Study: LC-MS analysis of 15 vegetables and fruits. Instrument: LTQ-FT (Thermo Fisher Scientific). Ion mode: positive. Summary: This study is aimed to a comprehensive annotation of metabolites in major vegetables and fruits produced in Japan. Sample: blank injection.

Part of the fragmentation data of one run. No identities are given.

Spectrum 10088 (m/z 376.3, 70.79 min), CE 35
peaks = {112.9: 9, 118.8: 9, 127.0: 22, 169.1: 10, 175.0: 9, 188.0: 11, 290.3: 12, 293.1: 17, 305.2: 60, 313.1: 14, 327.2: 38, 334.9: 66, 340.3: 21, 341.2: 94, 345.0: 23, 358.4: 71, 359.2: 100, 367.4: 26}

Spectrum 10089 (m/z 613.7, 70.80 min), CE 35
peaks = {221.0: 71, 305.3: 62, 306.3: 90, 307.2: 71, 386.4: 43, 397.1: 54, 409.1: 42, 415.2: 60, 455.2: 100, 456.1: 68, 465.4: 39, 475.5: 45, 532.2: 40, 549.9: 53, 567.5: 67, 577.0: 42, 594.9: 53, 613.5: 96}

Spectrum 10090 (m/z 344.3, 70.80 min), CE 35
peaks = {308.3: 4, 326.2: 100, 327.0: 10}

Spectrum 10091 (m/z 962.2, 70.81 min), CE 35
peaks = {598.2: 55, 817.8: 39, 880.8: 100, 894.7: 39, 898.4: 40, 907.9: 28, 915.5: 46, 938.6: 47, 962.4: 36}

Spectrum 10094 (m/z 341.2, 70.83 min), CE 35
peaks = {307.3: 4, 325.2: 100}

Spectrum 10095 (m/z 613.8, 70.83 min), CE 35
peaks = {305.4: 42, 306.4: 47, 307.4: 41, 308.4: 22, 349.3: 80, 415.6: 33, 455.2: 48, 473.2: 20, 479.7: 20, 493.2: 27, 560.2: 24, 567.8: 92, 576.0: 27, 595.0: 41, 595.6: 100, 596.4: 22, 604.3: 31, 605.1: 21}

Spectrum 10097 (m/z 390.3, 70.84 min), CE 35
peaks = {255.9: 6, 323.4: 4, 341.3: 100, 348.6: 5, 355.2: 25, 359.0: 19, 372.2: 14, 373.3: 10}

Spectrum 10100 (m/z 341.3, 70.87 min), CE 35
peaks = {307.2: 4, 325.2: 100}

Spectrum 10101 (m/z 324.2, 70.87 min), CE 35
peaks = {268.1: 100}

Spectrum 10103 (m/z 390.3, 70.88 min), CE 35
peaks = {341.3: 100, 355.2: 19, 359.2: 19, 372.2: 7, 373.0: 17}

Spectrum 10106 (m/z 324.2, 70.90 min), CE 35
peaks = {268.1: 100}

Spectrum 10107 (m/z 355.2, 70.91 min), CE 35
peaks = {313.8: 36, 331.6: 9, 337.2: 100}

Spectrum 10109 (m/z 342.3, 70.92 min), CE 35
peaks = {248.2: 5, 300.7: 5, 324.2: 100, 325.2: 5, 342.2: 4}

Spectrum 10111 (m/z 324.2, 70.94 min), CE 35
peaks = {268.1: 100}

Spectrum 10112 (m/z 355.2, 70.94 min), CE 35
peaks = {309.2: 4, 313.3: 6, 314.0: 38, 319.2: 4, 331.5: 6, 337.2: 100}

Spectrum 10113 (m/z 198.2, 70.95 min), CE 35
peaks = {66.9: 16, 68.9: 41, 70.9: 17, 71.9: 20, 78.9: 26, 80.9: 48, 82.9: 100, 92.8: 32, 94.9: 61, 96.9: 86, 99.9: 29, 106.9: 50, 110.9: 41, 113.9: 29, 121.0: 54, 125.0: 24, 128.0: 29, 180.0: 26}

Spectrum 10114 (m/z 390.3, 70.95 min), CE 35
peaks = {341.2: 100, 344.3: 5, 355.3: 17, 359.1: 19, 372.3: 9, 373.1: 12}

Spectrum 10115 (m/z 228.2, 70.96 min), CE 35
peaks = {176.1: 64, 193.3: 6, 194.0: 100, 211.1: 82, 212.0: 78}

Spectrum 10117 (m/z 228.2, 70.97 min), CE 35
peaks = {96.9: 5, 109.0: 5, 175.1: 61, 193.1: 100, 210.2: 48, 211.1: 66}

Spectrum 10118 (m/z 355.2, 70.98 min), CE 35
peaks = {171.0: 4, 309.2: 6, 313.8: 41, 319.3: 4, 331.6: 6, 337.2: 100}

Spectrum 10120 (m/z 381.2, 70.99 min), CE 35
peaks = {308.3: 40, 323.2: 5, 339.8: 5, 345.2: 7, 363.2: 100, 364.3: 7}

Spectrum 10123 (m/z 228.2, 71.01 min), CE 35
peaks = {95.0: 4, 109.0: 5, 175.0: 63, 193.1: 100, 210.1: 41, 211.0: 76}

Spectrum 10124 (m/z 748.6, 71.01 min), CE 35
peaks = {367.7: 11, 497.0: 10, 505.4: 9, 528.1: 13, 568.0: 8, 591.0: 8, 616.9: 6, 623.1: 13, 634.0: 22, 638.3: 8, 647.3: 6, 688.5: 7, 689.7: 6, 711.8: 12, 730.2: 100}

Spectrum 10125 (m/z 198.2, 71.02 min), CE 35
peaks = {66.8: 19, 68.8: 57, 78.9: 25, 80.9: 48, 82.9: 97, 85.9: 25, 93.0: 49, 94.9: 51, 97.0: 100, 99.9: 32, 107.0: 50, 111.0: 35, 114.0: 38, 121.0: 61, 125.0: 22, 128.0: 28, 163.1: 22, 180.0: 23}

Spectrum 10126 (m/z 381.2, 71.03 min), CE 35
peaks = {308.3: 40, 323.1: 7, 335.2: 4, 339.7: 5, 353.3: 8, 363.2: 100, 364.3: 4}

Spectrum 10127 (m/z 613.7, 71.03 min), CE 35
peaks = {305.6: 60, 306.6: 63, 307.8: 70, 308.7: 25, 309.4: 22, 343.0: 22, 355.2: 24, 397.5: 25, 423.2: 21, 455.3: 29, 471.2: 39, 509.7: 23, 567.4: 20, 570.4: 24, 577.0: 32, 578.7: 29, 595.1: 100, 596.2: 99}

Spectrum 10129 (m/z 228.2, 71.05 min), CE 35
peaks = {94.9: 4, 96.9: 4, 109.0: 4, 151.0: 4, 175.1: 59, 193.1: 100, 210.2: 49, 211.1: 69}

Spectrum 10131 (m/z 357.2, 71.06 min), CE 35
peaks = {245.3: 5, 315.7: 5, 321.2: 9, 339.2: 100}

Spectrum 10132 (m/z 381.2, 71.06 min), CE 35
peaks = {308.4: 35, 311.0: 4, 321.2: 6, 353.4: 9, 363.2: 100, 364.3: 12}

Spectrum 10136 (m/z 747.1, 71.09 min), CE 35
peaks = {272.8: 43, 312.2: 44, 329.5: 27, 373.1: 51, 396.9: 18, 411.1: 38, 459.2: 23, 601.3: 15, 606.5: 15, 675.0: 17, 677.8: 45, 689.3: 16, 693.2: 18, 701.1: 40, 728.4: 100, 729.3: 68, 730.6: 44, 746.8: 20}

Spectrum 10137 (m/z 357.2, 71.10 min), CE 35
peaks = {263.2: 5, 316.0: 4, 321.3: 6, 339.2: 100}

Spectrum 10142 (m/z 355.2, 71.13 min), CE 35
peaks = {245.2: 5, 321.2: 6, 339.2: 100}

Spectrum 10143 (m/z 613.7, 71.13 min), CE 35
peaks = {281.2: 41, 287.3: 34, 306.2: 35, 307.4: 81, 313.0: 29, 349.1: 29, 353.0: 33, 385.1: 49, 387.3: 47, 427.0: 23, 455.3: 54, 567.7: 27, 568.4: 28, 582.7: 26, 586.0: 46, 595.5: 100, 596.3: 40, 613.5: 33}

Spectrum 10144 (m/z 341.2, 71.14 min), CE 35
peaks = {324.3: 100}

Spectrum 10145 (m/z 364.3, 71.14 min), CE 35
peaks = {183.0: 11, 190.4: 10, 195.2: 17, 232.1: 12, 283.6: 17, 295.2: 10, 306.2: 18, 314.8: 20, 321.2: 10, 322.8: 25, 328.1: 13, 332.9: 36, 336.5: 12, 346.1: 100, 347.1: 81, 354.7: 11, 355.3: 10, 356.1: 11}

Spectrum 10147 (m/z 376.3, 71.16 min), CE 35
peaks = {119.0: 11, 255.5: 19, 305.4: 44, 307.8: 13, 313.2: 15, 323.3: 13, 327.2: 55, 331.1: 37, 334.9: 28, 336.8: 37, 340.0: 36, 341.2: 100, 348.3: 14, 354.4: 20, 357.6: 23, 358.2: 47, 359.1: 98, 360.5: 18}

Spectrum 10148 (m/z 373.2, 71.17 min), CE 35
peaks = {168.8: 5, 173.1: 8, 215.2: 7, 279.3: 7, 327.4: 6, 337.4: 15, 350.1: 4, 355.2: 100, 357.0: 4, 364.3: 9}

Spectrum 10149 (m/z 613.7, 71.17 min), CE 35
peaks = {198.0: 38, 305.4: 45, 307.2: 100, 308.3: 51, 349.3: 40, 352.9: 27, 397.1: 30, 409.1: 25, 415.4: 45, 455.2: 40, 516.2: 41, 535.4: 24, 567.5: 44, 579.3: 37, 582.1: 40, 590.3: 44, 594.9: 85, 604.2: 52}

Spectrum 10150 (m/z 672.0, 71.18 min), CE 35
peaks = {260.8: 59, 308.5: 38, 315.1: 75, 369.2: 35, 371.6: 44, 413.5: 30, 455.1: 54, 467.3: 41, 486.7: 71, 540.8: 43, 544.4: 58, 611.6: 37, 625.3: 51, 628.1: 27, 636.0: 89, 653.5: 100, 654.5: 83, 662.5: 24}

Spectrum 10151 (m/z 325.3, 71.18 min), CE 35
peaks = {247.1: 5, 268.1: 29, 269.1: 100, 307.2: 33}

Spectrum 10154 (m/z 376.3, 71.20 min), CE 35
peaks = {113.1: 12, 127.3: 9, 163.1: 10, 181.1: 8, 269.1: 7, 305.3: 30, 308.6: 27, 313.2: 19, 316.2: 10, 318.4: 7, 327.2: 44, 334.9: 22, 341.1: 58, 341.7: 10, 355.4: 11, 358.6: 100, 359.3: 16, 367.5: 8}

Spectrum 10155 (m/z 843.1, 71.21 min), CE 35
peaks = {407.1: 25, 472.1: 60, 521.5: 43, 547.1: 59, 586.5: 43, 688.8: 40, 744.2: 82, 745.8: 33, 761.0: 73, 773.2: 100, 796.3: 26, 797.3: 38, 801.1: 38, 804.8: 34, 807.4: 44, 824.9: 55, 825.9: 31, 832.0: 75}

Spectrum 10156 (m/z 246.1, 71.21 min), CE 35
peaks = {96.0: 4, 96.9: 4, 144.9: 4, 186.0: 10, 204.9: 100, 225.5: 8, 228.1: 19, 229.0: 9, 236.5: 7, 237.7: 8}

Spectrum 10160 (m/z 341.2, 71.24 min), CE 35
peaks = {325.2: 100}

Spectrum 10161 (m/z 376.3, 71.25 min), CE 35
peaks = {169.0: 20, 292.5: 11, 305.3: 19, 306.5: 11, 308.5: 15, 313.2: 14, 314.0: 11, 327.1: 12, 330.1: 13, 331.1: 19, 334.2: 11, 335.0: 20, 340.6: 13, 341.3: 57, 345.2: 10, 349.4: 15, 358.1: 100, 359.1: 77}

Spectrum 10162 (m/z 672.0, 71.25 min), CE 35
peaks = {279.9: 34, 309.1: 24, 315.3: 31, 363.8: 25, 379.3: 18, 394.6: 33, 415.0: 39, 439.0: 21, 454.1: 29, 455.2: 100, 473.3: 32, 508.8: 75, 513.2: 37, 546.3: 26, 567.6: 23, 597.8: 31, 653.5: 48, 654.4: 35}

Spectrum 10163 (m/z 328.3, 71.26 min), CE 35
peaks = {214.1: 5, 250.2: 5, 282.4: 12, 283.3: 4, 292.2: 4, 293.3: 9, 310.2: 100, 311.1: 14, 328.2: 10}

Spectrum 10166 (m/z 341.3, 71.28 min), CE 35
peaks = {307.2: 4, 325.2: 100}

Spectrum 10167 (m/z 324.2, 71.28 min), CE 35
peaks = {268.1: 100}

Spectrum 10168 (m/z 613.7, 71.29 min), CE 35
peaks = {221.2: 29, 248.9: 29, 305.4: 43, 306.4: 48, 307.4: 30, 309.5: 37, 327.2: 24, 357.3: 22, 415.1: 36, 455.1: 24, 460.2: 27, 535.7: 37, 544.0: 49, 553.5: 56, 568.4: 34, 569.5: 54, 577.4: 33, 595.3: 100}

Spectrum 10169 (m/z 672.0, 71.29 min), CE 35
peaks = {237.2: 29, 265.1: 19, 303.3: 60, 327.0: 29, 339.1: 42, 397.3: 58, 439.0: 24, 455.2: 100, 504.7: 30, 578.1: 23, 612.0: 27, 625.9: 37, 634.8: 66, 648.8: 38, 651.5: 27, 653.0: 50, 653.6: 29, 665.6: 77}

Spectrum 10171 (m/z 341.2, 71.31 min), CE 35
peaks = {307.3: 4, 325.2: 100}

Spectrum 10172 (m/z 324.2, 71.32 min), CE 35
peaks = {268.1: 100}

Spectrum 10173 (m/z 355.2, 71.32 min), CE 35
peaks = {309.2: 4, 313.3: 7, 314.0: 36, 319.2: 6, 327.3: 5, 331.6: 6, 336.7: 7, 337.3: 100}

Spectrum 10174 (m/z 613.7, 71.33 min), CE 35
peaks = {293.4: 39, 305.4: 47, 306.2: 34, 307.7: 59, 309.1: 25, 337.2: 30, 415.2: 55, 455.1: 57, 469.0: 27, 481.2: 42, 528.7: 30, 539.6: 30, 553.5: 24, 577.1: 31, 578.2: 24, 595.3: 100, 596.7: 26, 613.4: 52}

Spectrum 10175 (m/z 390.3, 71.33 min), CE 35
peaks = {341.3: 100, 354.2: 4, 355.2: 16, 359.0: 18, 372.2: 10, 373.0: 11}

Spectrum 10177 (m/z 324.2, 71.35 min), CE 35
peaks = {268.1: 100}

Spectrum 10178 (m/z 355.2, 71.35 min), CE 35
peaks = {243.2: 5, 309.1: 5, 313.8: 51, 319.2: 4, 327.3: 4, 331.7: 10, 337.2: 100}

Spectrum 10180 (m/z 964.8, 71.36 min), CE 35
peaks = {410.3: 95, 747.5: 39, 964.6: 100}

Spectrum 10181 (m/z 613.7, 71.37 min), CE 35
peaks = {237.2: 23, 265.4: 24, 307.3: 48, 349.3: 33, 367.3: 32, 369.5: 30, 415.3: 37, 423.3: 24, 455.6: 37, 512.6: 24, 525.2: 25, 541.3: 32, 559.1: 22, 567.5: 72, 577.2: 47, 595.3: 100, 596.2: 51, 613.5: 23}

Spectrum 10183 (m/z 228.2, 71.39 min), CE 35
peaks = {175.1: 57, 186.9: 9, 193.1: 100, 210.2: 55, 211.1: 57}

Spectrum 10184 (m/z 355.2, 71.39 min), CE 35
peaks = {313.3: 8, 314.0: 34, 327.0: 6, 331.4: 6, 337.2: 100}

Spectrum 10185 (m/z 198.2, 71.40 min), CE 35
peaks = {66.8: 17, 68.8: 72, 71.8: 24, 78.8: 26, 80.9: 54, 82.9: 96, 85.8: 21, 92.8: 48, 94.9: 66, 97.0: 100, 99.9: 35, 107.0: 73, 111.0: 38, 114.0: 36, 120.9: 70, 128.0: 31, 163.1: 19, 180.0: 18}

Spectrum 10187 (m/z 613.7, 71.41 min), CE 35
peaks = {289.4: 64, 305.2: 64, 307.3: 87, 308.6: 50, 349.3: 54, 357.2: 33, 369.1: 44, 415.4: 45, 443.5: 36, 455.1: 100, 473.1: 44, 509.0: 42, 539.3: 34, 578.6: 35, 590.4: 37, 596.2: 45, 597.8: 42, 604.5: 53}

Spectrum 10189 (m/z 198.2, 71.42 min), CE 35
peaks = {66.9: 16, 68.9: 44, 71.8: 23, 78.9: 19, 80.8: 49, 82.8: 87, 85.9: 21, 92.8: 41, 95.0: 56, 96.9: 100, 100.0: 29, 106.9: 49, 109.0: 16, 111.0: 37, 113.9: 31, 120.9: 52, 128.0: 20, 163.0: 19}

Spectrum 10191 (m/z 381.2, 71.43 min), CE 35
peaks = {308.3: 43, 323.2: 4, 339.0: 6, 339.9: 5, 353.2: 12, 363.2: 100, 364.1: 11}

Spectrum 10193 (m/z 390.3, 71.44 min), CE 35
peaks = {330.1: 5, 341.3: 100, 354.5: 4, 355.3: 17, 358.9: 9, 372.2: 10, 373.1: 10}

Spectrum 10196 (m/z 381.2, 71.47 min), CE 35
peaks = {293.1: 4, 308.3: 41, 335.2: 4, 340.0: 5, 363.2: 100, 364.2: 5}

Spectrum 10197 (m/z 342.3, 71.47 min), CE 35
peaks = {248.2: 5, 300.9: 5, 306.2: 5, 324.2: 100}

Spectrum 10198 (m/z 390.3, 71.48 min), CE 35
peaks = {323.1: 6, 341.2: 100, 355.1: 10, 358.4: 4, 359.2: 10, 370.2: 7, 372.2: 16, 373.1: 19}

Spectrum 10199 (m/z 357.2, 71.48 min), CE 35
peaks = {245.2: 5, 315.9: 9, 321.3: 6, 339.2: 100}

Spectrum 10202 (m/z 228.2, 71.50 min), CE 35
peaks = {94.9: 5, 96.9: 4, 109.0: 4, 175.1: 66, 186.9: 14, 193.1: 100, 210.1: 46, 211.1: 78}

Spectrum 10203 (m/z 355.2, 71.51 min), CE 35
peaks = {315.7: 6, 321.3: 7, 339.3: 100}

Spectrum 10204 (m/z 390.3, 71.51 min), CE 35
peaks = {341.2: 100, 354.6: 5, 355.2: 15, 359.0: 12, 372.1: 12, 372.9: 17}
